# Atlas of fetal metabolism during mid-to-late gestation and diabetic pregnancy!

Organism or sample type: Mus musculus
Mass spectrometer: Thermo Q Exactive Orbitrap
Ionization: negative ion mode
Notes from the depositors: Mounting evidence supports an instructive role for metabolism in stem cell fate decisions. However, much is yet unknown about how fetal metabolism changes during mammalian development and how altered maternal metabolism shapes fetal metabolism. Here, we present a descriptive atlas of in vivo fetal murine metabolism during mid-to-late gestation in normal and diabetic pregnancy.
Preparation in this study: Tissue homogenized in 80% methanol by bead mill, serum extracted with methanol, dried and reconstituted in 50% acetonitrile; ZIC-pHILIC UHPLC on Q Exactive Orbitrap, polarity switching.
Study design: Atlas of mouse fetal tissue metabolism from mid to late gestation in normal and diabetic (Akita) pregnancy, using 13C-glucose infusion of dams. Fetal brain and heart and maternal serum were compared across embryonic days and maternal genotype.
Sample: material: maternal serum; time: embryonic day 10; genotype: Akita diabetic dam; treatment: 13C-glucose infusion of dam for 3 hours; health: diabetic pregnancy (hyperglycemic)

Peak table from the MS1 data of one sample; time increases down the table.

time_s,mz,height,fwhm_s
1087,270.8920,6.8e4,179
1087,416.8408,3.5e4,65
1087,492.7885,2.4e4,58
1087,458.8019,2.2e4,87
1087,280.8812,2.1e4,86
1087,498.7960,1.7e4,97
1087,325.1828,1.7e4,137
1087,470.8078,1.4e4,97
1087,371.9732,1.2e4,144
1091,182.9541,7.2e4,104
1091,182.9558,7.2e4,54
1091,240.8886,3.1e4,108
1091,358.8453,2.3e4,94
1091,287.9915,1.6e4,76
1091,349.9914,1.3e4,158
1091,372.8763,1.2e4,76
1094,392.8327,3.9e4,155
1094,174.9164,2.8e4,115
1094,327.9836,2.4e4,140
1098,292.8740,2.2e4,130
1098,552.7546,1.4e4,83
1098,172.9274,1.2e4,193
1098,94.9758,1.2e4,90
1101,310.8842,1.8e4,133
1105,183.0264,7.4e4,39
1105,182.9800,2.8e4,40
1105,352.8400,2.3e4,144
1105,182.9465,2.3e4,29
1105,95.0034,1.7e4,79
1105,120.0108,1.2e4,315
1109,370.8505,5.4e4,214
1112,330.8582,4.1e4,218
1112,393.9549,1.8e4,130
1116,266.9281,3.3e4,297
1116,184.9875,3.0e4,144
1116,476.8148,2.5e4,144
1116,94.9821,1.4e4,61
1116,105.0362,1.4e4,319
1119,182.9905,8.5e4,129
1119,184.8936,3.1e4,111
